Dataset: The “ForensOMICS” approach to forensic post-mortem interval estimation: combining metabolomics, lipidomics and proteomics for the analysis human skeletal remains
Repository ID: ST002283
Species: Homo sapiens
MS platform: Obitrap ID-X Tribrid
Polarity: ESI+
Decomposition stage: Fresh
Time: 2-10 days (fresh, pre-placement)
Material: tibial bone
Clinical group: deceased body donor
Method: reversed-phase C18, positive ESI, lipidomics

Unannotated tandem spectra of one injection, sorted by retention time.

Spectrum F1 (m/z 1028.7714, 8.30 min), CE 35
107.0852:161 119.0857:224 243.0883:269 291.2289:208 303.7159:221 324.8656:238 339.2896:270 412.8462:250 601.5172:315 603.5359:359 779.6094:252 940.7001:313 1028.7744:999

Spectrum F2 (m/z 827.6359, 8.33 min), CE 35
95.0853:86 109.1008:54 184.0732:59 196.1329:72 310.3873:50 335.2195:59 344.9383:51 550.4910:106 560.6930:51 560.9498:55 584.1840:65 604.5399:98 767.5772:88 827.6284:999

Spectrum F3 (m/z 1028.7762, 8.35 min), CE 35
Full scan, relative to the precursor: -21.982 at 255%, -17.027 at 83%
109.1012:244 172.1938:211 211.8499:382 307.1372:333 331.0996:305 339.2892:500 397.8114:293 563.9880:307 601.5197:657 603.5309:540 729.4848:335 766.7979:304 790.0457:293 1028.7721:999

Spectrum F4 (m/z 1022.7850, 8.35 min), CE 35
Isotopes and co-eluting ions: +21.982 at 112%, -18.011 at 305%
111.0913:999 121.1007:519 133.1010:547 147.1173:540 308.3256:550 493.3900:905 577.5178:621 617.5074:759 626.5325:555 693.7228:527 839.3267:558 862.3883:618 968.7272:561 1022.7906:799

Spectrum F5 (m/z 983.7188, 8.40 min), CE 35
109.1011:49 118.8904:33 121.1010:43 140.8374:43 149.1321:46 299.0610:66 340.4149:56 354.6934:51 361.7173:57 414.8640:59 576.5032:82 659.0884:60 895.6250:82 983.7181:999

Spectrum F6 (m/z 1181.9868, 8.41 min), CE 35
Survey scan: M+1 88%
126.9008:20 156.0297:22 307.3575:31 356.9036:32 390.2365:31 589.4794:603 615.4949:999 615.5526:61 919.3094:32

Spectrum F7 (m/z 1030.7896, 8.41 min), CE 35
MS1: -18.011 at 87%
134.1090:161 140.0981:155 203.1431:187 339.2899:231 505.7865:205 601.5206:398 767.4201:269 870.0750:218 966.9824:206 982.7144:217 1030.7859:999

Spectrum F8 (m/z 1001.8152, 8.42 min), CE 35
108.9086:411 113.1128:451 121.1008:592 124.0931:445 174.8487:608 176.1393:512 176.2169:518 225.9151:603 386.8859:735 442.3095:714 578.5233:965 602.5245:999 645.4525:753

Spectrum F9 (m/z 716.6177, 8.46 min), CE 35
89.0601:89 95.0860:52 109.1017:64 133.0866:96 135.1174:53 147.1176:103 161.1333:93 175.1492:60 215.1805:33 243.2122:42 369.3548:999 443.3400:33 503.3106:49 523.4759:33

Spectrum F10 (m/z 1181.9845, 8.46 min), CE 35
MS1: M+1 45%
113.1279:21 114.1306:20 138.9322:26 254.7374:35 270.9391:40 364.3968:35 498.3065:39 589.4786:519 615.4949:999 813.0301:37

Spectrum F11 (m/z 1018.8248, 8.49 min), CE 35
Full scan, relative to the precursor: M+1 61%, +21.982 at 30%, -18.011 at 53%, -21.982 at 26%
100.0680:380 103.9329:296 109.1009:395 111.0913:682 151.0554:433 204.2545:489 604.5374:566 763.5106:999 916.9510:577

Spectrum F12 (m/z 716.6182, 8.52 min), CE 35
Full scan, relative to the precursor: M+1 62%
95.0860:50 109.1017:55 133.1020:29 135.1176:76 147.1177:114 149.1333:37 161.1334:99 175.1491:53 203.1807:26 215.1808:36 243.2122:38 259.2439:28 369.3136:27 369.3549:999

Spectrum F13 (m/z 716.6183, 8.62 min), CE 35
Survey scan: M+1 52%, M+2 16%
95.0860:56 109.1017:61 133.1019:30 135.1175:69 147.1177:123 149.1332:36 161.1334:101 175.1491:51 215.1809:31 243.2122:38 259.2436:29 287.2749:30 369.3134:28 369.3549:999

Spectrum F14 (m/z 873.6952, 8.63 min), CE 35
93.0696:590 95.0852:943 109.1008:566 111.0913:999 156.1611:576 234.1062:524 237.1473:540 478.7535:641 540.3968:815 555.3985:704 576.4339:801 608.0087:700 617.4420:816 685.4714:780

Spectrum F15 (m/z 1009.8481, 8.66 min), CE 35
133.0856:999 270.2882:561 385.8351:582 452.4904:654 489.3552:678 493.3879:782 587.2514:554 602.5202:973 604.5369:631 620.5367:571 718.7248:567 735.0067:559 848.1633:641 991.7221:812

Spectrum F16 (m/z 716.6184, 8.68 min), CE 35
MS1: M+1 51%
89.0602:50 95.0860:41 109.1017:50 133.0867:39 135.1176:65 147.1177:106 149.1334:36 161.1335:92 175.1493:38 215.1809:29 243.2123:44 259.2440:29 369.3265:35 369.3550:999

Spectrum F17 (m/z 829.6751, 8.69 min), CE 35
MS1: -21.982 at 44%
124.9996:51 184.0731:999 339.2890:32 501.3586:57 502.3629:104 503.3723:45 504.3773:63 532.4070:57 558.4243:70 573.4138:34 574.4934:37 575.5513:33 602.5250:50 606.5545:122

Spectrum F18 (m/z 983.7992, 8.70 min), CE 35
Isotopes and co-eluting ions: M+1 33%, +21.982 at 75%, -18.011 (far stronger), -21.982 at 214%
109.1009:441 111.0914:461 125.0957:391 125.8752:405 136.8814:436 152.0194:397 375.7040:515 409.2562:976 445.9393:598 602.5225:700 604.5372:999 795.6070:934 895.6622:942 925.7153:721

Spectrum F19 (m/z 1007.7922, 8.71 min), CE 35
107.0854:493 123.1161:433 172.9334:495 202.8333:557 313.2735:767 405.1879:651 539.5226:624 577.5169:783 601.5209:999 604.5298:745 938.7415:804

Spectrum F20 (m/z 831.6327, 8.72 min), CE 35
95.0853:22 124.9995:54 135.1167:23 159.1167:21 184.0731:999 185.0765:31 255.1210:23 259.2048:21 260.2081:19 341.3066:19 548.4773:36 552.9822:22 796.6351:29 831.6330:262

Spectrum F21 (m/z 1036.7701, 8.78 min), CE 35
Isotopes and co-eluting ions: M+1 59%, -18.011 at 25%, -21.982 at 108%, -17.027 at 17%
102.1030:471 122.9464:620 133.0854:741 141.1768:597 187.8881:787 189.0585:792 339.2897:920 467.3752:999 601.9109:959 675.8486:940 846.8143:987 895.8893:842 956.6262:915 992.6358:958

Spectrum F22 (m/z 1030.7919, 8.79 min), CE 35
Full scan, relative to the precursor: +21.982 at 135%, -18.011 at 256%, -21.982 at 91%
142.0340:233 220.1612:250 227.1436:235 315.6656:262 357.2064:222 577.5198:260 601.5155:405 603.5344:999 605.5447:252 610.1060:267 616.6869:267 659.3832:310 731.0435:236 1030.7855:941

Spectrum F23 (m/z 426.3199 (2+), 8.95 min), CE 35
147.3615:79 173.4595:174 180.9571:104 184.0731:52 198.9676:293 216.9778:54 240.0310:95 240.1520:61 243.6362:67 264.2682:272 417.3146:298 417.8148:121 426.3196:999 650.5549:83

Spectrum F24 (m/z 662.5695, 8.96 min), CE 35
81.0698:282 83.0853:363 95.0852:457 97.1007:308 123.1165:298 247.0100:272 313.2735:999 315.2675:252 339.2892:648 370.3568:281 389.3051:979 507.3286:310 578.5837:266 627.5328:846

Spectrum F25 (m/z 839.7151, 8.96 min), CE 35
124.9995:85 184.0731:999 522.3882:45 538.3807:53 539.3945:47 540.3996:84 565.4099:48 566.4132:98 577.5200:33 578.5225:72 603.5369:32 604.5393:92 606.5543:40 780.6051:46

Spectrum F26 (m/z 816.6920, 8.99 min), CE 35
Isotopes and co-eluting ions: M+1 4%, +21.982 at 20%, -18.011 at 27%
87.0996:24 95.0854:13 98.9840:14 107.0853:12 124.9996:72 127.0040:13 184.0732:999 185.0767:340 186.0777:204 187.0808:18 517.3901:142 519.4054:109 601.5202:49 816.6949:58

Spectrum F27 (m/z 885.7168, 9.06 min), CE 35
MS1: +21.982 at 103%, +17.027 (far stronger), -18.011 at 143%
95.0853:592 121.1013:454 122.0807:485 133.0855:691 166.0912:497 209.8963:504 221.0179:466 261.2192:563 406.0438:599 577.5157:999 589.4814:564 590.3840:739 723.4348:603 827.6429:634

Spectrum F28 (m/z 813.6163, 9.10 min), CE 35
124.9996:68 184.0732:999 813.6201:33

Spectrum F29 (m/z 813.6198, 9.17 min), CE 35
89.0595:11 124.9996:58 184.0731:999 531.3657:18 795.6746:11 813.6204:192

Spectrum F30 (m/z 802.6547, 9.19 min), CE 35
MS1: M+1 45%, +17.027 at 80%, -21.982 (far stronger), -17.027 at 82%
95.0854:20 121.0646:21 123.0804:23 124.9996:55 165.0909:51 184.0732:999 185.0766:106 239.1275:21 339.2895:73 393.3010:26 503.3731:390 505.3889:17 529.3880:23 603.5342:84

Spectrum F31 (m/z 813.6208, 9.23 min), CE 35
89.0596:26 124.9997:59 133.0859:32 177.1121:19 184.0732:999 211.0940:17 531.3645:38 533.4199:11 795.6754:13 813.6183:415

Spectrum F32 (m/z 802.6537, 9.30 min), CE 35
124.9996:67 184.0731:999 185.0765:116 339.2895:11 503.3734:61 603.5347:13 784.6766:12

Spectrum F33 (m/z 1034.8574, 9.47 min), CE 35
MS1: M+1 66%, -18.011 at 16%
101.9019:177 121.1008:287 144.1266:287 281.0301:313 590.2652:336 601.5168:999 602.5217:456 613.4816:451 614.4844:776 615.4980:522 644.2349:371 772.6147:909 1016.9393:359

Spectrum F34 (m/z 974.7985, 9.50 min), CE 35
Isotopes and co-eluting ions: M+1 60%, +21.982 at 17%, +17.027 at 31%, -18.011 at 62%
252.2684:98 264.2683:999 282.2789:114 339.2895:22 368.3892:27 577.5180:30 602.6233:29 603.5342:62 614.6230:120 629.4769:37 632.6336:461 647.4879:33 956.7380:185 974.7942:25

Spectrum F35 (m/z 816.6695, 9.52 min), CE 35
89.0595:23 124.9996:55 133.0857:33 145.1010:15 163.1116:16 177.1123:13 184.0732:999 185.0767:103 515.3741:15 517.3896:83 543.4048:60 577.5200:88 603.5352:15 799.6092:13

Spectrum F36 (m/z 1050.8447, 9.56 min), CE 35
149.0197:584 173.1390:600 270.8545:904 361.0168:686 435.7362:788 451.3971:825 497.8885:679 577.5197:927 603.5350:999 711.5890:831

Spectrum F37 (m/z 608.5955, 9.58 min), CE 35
82.0651:66 89.0596:65 133.0860:47 236.2370:108 238.2527:74 250.2528:999 252.2681:68 264.2684:801 268.2636:138 278.2838:62 282.2790:99 560.5755:41 572.5773:139 590.5865:462

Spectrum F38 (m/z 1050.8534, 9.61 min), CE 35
178.8891:776 204.8236:781 238.0131:892 326.0198:851 443.8475:882 447.0928:999 577.5172:960

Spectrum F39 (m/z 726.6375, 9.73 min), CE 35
83.0859:117 85.1016:215 87.0445:276 89.0601:999 117.0916:146 133.0866:816 134.0898:80 175.0972:74 177.1131:313 199.1263:66 221.1398:158 309.1916:80 341.3427:68 369.3546:425

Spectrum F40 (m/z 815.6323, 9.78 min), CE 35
124.9996:50 184.0732:999 221.1534:11 533.4213:19 559.4367:22 577.5191:10 815.6381:64

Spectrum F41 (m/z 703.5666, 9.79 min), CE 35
85.1016:157 87.0444:179 89.0602:999 117.0916:83 131.0708:51 133.0867:611 177.1133:264 178.1163:44 184.0743:48 221.1398:151 335.2215:275 385.3723:65 686.5170:92 703.5668:656

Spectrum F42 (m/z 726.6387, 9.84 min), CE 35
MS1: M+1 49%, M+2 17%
85.1016:77 87.0445:94 89.0601:607 90.0635:74 109.1017:92 117.0915:75 133.0867:363 134.0895:95 147.1174:105 177.1131:175 369.3549:999 539.2521:78 565.5491:84 726.6431:203

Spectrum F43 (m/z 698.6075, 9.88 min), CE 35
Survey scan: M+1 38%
81.0703:80 95.0860:85 109.1017:90 121.1018:42 123.1175:44 135.1176:100 147.1177:143 149.1335:48 161.1335:135 175.1492:68 215.1808:40 243.2123:49 369.3549:999 537.5278:57

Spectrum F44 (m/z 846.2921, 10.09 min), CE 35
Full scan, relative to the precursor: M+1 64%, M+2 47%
149.0446:318 167.0552:291 221.0841:654 225.0427:930 227.0219:122 239.0947:999 281.0505:135 295.1029:534 299.0615:633 313.1129:121 355.0706:107 369.1225:414 547.4349:119 573.4518:104

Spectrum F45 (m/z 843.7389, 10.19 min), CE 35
89.0594:16 93.0696:17 124.9995:58 133.0857:20 135.1166:17 161.1321:15 179.1429:49 184.0731:999 277.2161:62 549.4886:94 561.4517:46 587.4672:74 589.4833:58 615.4989:52

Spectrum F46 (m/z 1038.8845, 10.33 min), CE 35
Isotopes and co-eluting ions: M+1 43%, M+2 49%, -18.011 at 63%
100.1117:497 116.1496:410 141.9999:465 159.1645:549 207.8580:646 291.2040:675 373.3533:665 452.1365:719 605.5475:999 617.5112:764

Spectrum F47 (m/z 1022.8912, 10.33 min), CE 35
103.1246:212 123.8597:312 141.0798:291 357.2743:445 493.3882:999 493.7792:448 577.5209:648 590.5488:446 605.5463:752 615.4942:465 775.6451:462 850.8878:430 901.2824:406

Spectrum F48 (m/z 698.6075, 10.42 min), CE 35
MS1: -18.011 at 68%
81.0702:78 95.0859:97 109.1017:98 121.1017:53 123.1175:52 133.1019:56 135.1175:132 147.1176:174 149.1333:67 161.1334:176 175.1491:75 243.2122:52 367.3388:53 369.3548:999

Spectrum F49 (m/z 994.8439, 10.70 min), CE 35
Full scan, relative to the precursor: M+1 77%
109.9872:214 133.0856:378 171.1334:303 184.0727:341 289.9772:332 373.1575:331 493.3874:718 533.4213:488 603.5336:999 605.5487:927 629.5464:604 649.5184:652 931.7729:813 959.8008:623

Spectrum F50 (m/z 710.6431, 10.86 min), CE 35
89.0601:663 133.0863:572 252.0872:248 299.1223:234 326.0124:244 351.2006:287 356.3880:221 369.3549:673 440.2077:341 496.2733:500 497.2755:406 565.1623:234 609.3995:467 665.4647:999

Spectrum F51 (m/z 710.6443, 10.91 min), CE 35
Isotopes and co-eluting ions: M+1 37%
89.0602:367 121.1018:158 133.0868:214 277.2186:160 369.3550:979 383.1424:164 440.2092:315 441.2117:184 496.2742:444 497.2761:216 609.4014:314 665.4653:448 674.6849:292 692.6955:999

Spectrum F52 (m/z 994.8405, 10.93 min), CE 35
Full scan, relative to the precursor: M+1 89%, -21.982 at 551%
109.1010:331 177.0793:235 180.1076:260 185.7804:262 208.1264:285 307.6693:281 312.2427:265 343.2666:294 462.8859:301 603.5336:999 605.5541:670 637.5566:304 639.1346:318 959.8121:526

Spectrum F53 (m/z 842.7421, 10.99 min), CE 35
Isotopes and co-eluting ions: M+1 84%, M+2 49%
95.0852:49 97.1008:17 109.1008:101 137.0960:19 155.1064:23 173.1167:33 439.3416:89 467.3343:22 467.3729:999 467.4121:29 495.4040:36 509.4203:142 551.5026:350 573.4817:17

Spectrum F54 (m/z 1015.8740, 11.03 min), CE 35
99.0223:652 131.1407:618 216.8762:999 280.7701:759 432.0060:893 603.5331:888 874.5818:975 895.7296:953 949.4087:960

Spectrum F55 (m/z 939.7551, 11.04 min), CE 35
335.2180:36 464.8371:35 489.3893:38 603.5350:45 606.5541:37 607.5557:54 627.5291:45 655.4885:37 769.6292:59 770.6381:101 799.6421:93 860.1691:36 921.7505:268 939.7503:999

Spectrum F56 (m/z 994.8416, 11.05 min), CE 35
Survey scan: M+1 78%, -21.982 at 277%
133.0857:850 345.8658:640 485.9349:581 515.4612:547 603.5319:999 605.5478:889 611.7645:697 650.0894:578 655.0041:673 696.9147:611 789.0060:675 790.2355:612 837.8801:665 947.6154:575

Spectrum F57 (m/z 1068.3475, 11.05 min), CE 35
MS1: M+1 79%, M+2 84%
111.0914:200 149.0445:337 167.0548:387 221.0839:905 225.0425:886 239.0945:999 271.7135:149 281.0506:250 283.0294:193 286.2985:147 295.1025:675 299.0615:819 369.1223:530 778.9546:171

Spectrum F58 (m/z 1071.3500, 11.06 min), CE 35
149.0446:367 167.0550:445 221.0839:526 225.0427:739 227.0213:352 239.0946:999 240.0952:336 289.9175:315 295.1025:494 296.1055:457 299.0612:418 354.7851:348 369.1228:321 371.1215:378

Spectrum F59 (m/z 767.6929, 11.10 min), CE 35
95.0850:388 103.9675:355 121.1010:449 129.1113:483 143.0157:544 150.1774:521 150.9525:501 162.1350:522 465.3874:707 493.4178:790 494.3915:841 549.4750:668 578.5194:999

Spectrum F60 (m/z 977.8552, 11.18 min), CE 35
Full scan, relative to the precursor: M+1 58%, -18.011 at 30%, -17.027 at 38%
173.2025:245 184.2209:245 184.2316:294 298.3108:249 328.9769:309 377.2678:671 549.9259:305 578.5201:332 618.5151:458 655.5449:301 697.5366:720 784.3868:308 794.4355:287 921.7520:999

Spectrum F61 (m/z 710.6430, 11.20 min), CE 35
89.0600:358 133.0864:460 205.2514:198 367.3395:637 369.3547:247 377.7651:222 440.2096:234 441.2137:218 496.2727:275 497.2733:331 553.3368:363 609.3996:487 665.4642:999 692.6962:343

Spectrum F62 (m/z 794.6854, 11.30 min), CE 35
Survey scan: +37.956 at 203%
224.1141:621 230.9639:642 297.7422:615 308.9308:766 317.2171:689 402.8820:717 495.4029:999 515.9939:775 605.5457:766 663.4890:721 741.9968:764

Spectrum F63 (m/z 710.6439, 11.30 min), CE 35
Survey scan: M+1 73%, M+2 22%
89.0599:464 133.0865:411 326.1097:205 369.3537:290 382.2321:179 384.1468:212 403.3963:199 440.2086:325 496.2719:250 497.2754:327 553.3366:255 609.4031:287 664.4640:188 665.4642:999

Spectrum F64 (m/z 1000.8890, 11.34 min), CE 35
180.8330:625 240.1726:883 338.8671:658 532.6677:694 649.1461:726 681.2792:716 817.3043:722 982.6993:999

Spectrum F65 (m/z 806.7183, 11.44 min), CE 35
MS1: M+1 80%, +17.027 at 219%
89.0594:426 102.9812:371 126.8635:410 133.0856:482 172.8066:433 179.1104:439 202.9819:585 304.3593:544 397.2367:534 544.7436:664 576.5115:767 577.5096:999 647.3549:692 764.7394:632

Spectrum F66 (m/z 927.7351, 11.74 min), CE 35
95.0851:21 103.0841:23 322.0977:19 328.9940:18 346.7897:23 440.8392:20 450.9341:22 511.6760:18 621.4844:21 647.5008:27 679.6865:20 811.6735:20 849.0303:22 927.7344:999

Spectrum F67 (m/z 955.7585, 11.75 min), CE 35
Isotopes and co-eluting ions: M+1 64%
166.0774:334 201.1648:356 213.1453:462 457.8536:476 569.8063:420 571.3981:388 600.9655:404 681.4297:412 684.5258:404 797.0793:445 797.6251:999 813.6216:650 909.7475:503 955.7617:776

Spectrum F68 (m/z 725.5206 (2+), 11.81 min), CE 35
133.0856:999 134.0892:154 147.3539:179 147.3636:269 147.3728:112 173.4600:733 177.1119:495 221.1382:216 243.1510:138 717.5123:156 721.9933:112 817.3100:115 864.4792:110 873.5449:155

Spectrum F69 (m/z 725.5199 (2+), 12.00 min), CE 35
133.0856:999 147.3530:97 147.3620:163 173.4622:438 175.0960:82 177.1118:423 221.1380:205 341.3410:131 342.3450:106 717.5106:130 718.0105:93 873.5438:91 917.5674:98 1125.8215:127

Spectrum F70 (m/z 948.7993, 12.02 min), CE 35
122.0807:430 133.0851:337 318.2751:514 554.7077:538 561.3996:450 602.5223:999 603.5264:636 651.5215:522 757.3378:532 928.2115:547

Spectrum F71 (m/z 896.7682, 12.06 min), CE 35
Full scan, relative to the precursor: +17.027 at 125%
94.0597:271 96.8755:230 102.0079:310 124.0248:360 179.7970:392 197.1550:370 218.0415:379 438.5385:502 497.7025:450 551.4992:751 563.9494:539 575.5057:525 599.5035:999

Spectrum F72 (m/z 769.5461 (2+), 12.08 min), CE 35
133.0856:999 147.3546:130 173.4646:232 177.1118:533 221.1380:301 243.1508:99 341.3414:143 761.0319:131 761.5349:174 769.5454:251 960.5939:108 1136.6986:114 1169.8436:124 1345.9584:119

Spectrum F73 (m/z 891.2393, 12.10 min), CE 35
91.9977:165 573.4910:408 577.5184:999 594.1575:374 599.5040:444 617.5142:735

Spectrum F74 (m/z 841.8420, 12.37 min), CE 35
89.0595:846 89.8628:380 92.1036:503 103.0058:578 121.8494:548 123.0050:620 124.8362:662 138.9716:649 166.8970:721 337.3794:999 417.1485:910 588.7834:865 659.0606:895

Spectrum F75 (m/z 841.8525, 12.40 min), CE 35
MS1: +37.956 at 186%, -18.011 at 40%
89.0595:808 103.1411:570 123.0119:591 126.0513:659 159.8557:963 186.1059:834 189.2426:844 228.2025:900 249.2292:862 448.0625:999

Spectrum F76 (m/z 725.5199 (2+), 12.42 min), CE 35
133.0856:999 173.4544:251 173.4640:795 177.1119:454 199.1255:147 221.1382:264 309.1895:110 341.3409:242 385.3686:177 717.5059:104 725.5179:227 872.5425:103 1080.8009:127 1169.8490:118

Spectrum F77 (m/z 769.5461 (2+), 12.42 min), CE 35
131.0699:74 133.0857:625 173.4623:999 175.0960:86 177.1119:338 199.1249:83 221.1379:202 243.1511:91 265.1646:80 309.1909:83 761.0426:100 808.0484:71 823.4207:78 869.1268:69

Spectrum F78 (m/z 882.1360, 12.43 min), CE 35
95.0854:572 97.9703:586 97.9742:991 109.1009:436 576.5081:618 577.5120:860 578.5211:515 598.4897:837 599.4963:568 600.5042:661 603.5291:492 623.5032:381 624.5043:999 625.5076:555

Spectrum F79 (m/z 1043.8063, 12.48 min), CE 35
106.0648:42 118.8599:18 129.0530:19 163.1293:22 186.0579:999 187.0609:154 194.8761:26 200.0864:23 244.2933:24 260.7265:25 284.9714:23 306.3562:25 313.0388:27 864.2741:31

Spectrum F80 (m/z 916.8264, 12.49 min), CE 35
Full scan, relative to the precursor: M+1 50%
95.0855:519 226.1511:840 266.0689:854 320.7347:830 779.6907:999

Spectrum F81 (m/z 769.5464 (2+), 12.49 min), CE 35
133.0856:999 147.3518:121 147.3616:191 147.3714:98 173.4586:405 177.1119:482 221.1384:200 265.1647:103 309.1896:100 341.3417:211 353.2161:146 385.3678:117 761.5310:142 769.5451:290

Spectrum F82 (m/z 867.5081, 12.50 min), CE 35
110.8770:538 116.9853:478 128.9131:612 143.8360:612 243.2286:847 355.0749:999 728.1050:942 789.6533:905 830.5153:896

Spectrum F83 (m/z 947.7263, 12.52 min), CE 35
116.1070:18 236.8865:17 271.8149:18 295.7212:20 540.9798:23 560.9648:18 597.4831:22 599.5007:22 600.4433:19 601.5203:34 623.5025:24 811.0765:23 879.7397:999 879.8388:40

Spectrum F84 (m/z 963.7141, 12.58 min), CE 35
98.0844:30 107.9978:39 111.8794:40 132.0220:43 243.1669:63 294.0360:78 296.1927:57 468.7144:61 499.5508:58 905.7549:999

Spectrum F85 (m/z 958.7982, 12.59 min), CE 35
100.0767:54 123.9163:67 129.8316:61 212.9051:80 218.1190:75 251.9554:97 331.3136:89 380.0305:91 431.4235:90 566.7506:91 717.5740:125 842.2560:93 958.7883:999

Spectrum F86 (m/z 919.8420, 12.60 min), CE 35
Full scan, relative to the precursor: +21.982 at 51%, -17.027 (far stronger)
95.9102:474 102.9056:583 115.1023:553 135.0620:781 140.0323:681 150.1149:648 158.1827:686 200.0286:800 216.8146:843 336.2790:891 376.8209:914 600.4548:999

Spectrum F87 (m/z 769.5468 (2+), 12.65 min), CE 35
133.0856:838 173.4547:345 173.4642:999 177.1120:401 221.1381:292 341.3436:116 353.2189:129 385.3682:173 417.5349:105 761.5368:145 765.5002:102 861.4364:95 861.5313:101 1075.8823:103

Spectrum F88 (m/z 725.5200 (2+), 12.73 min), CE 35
133.0856:999 147.3435:140 147.3531:302 147.3645:210 147.3736:145 173.4554:267 173.4650:442 177.1116:313 199.1244:139 221.1381:256 251.6646:130 341.3427:123 717.5076:146 718.0076:127

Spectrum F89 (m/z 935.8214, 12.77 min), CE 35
97.8895:531 210.8686:881 360.3290:999 497.0182:982

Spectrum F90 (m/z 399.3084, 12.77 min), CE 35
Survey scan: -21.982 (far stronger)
85.1011:214 91.0061:134 123.9111:141 129.0543:188 296.2949:239 399.3081:999

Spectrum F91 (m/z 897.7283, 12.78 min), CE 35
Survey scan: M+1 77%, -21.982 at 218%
176.1976:254 279.0398:215 283.2180:228 451.3531:294 469.3662:789 600.5035:330 897.7368:999
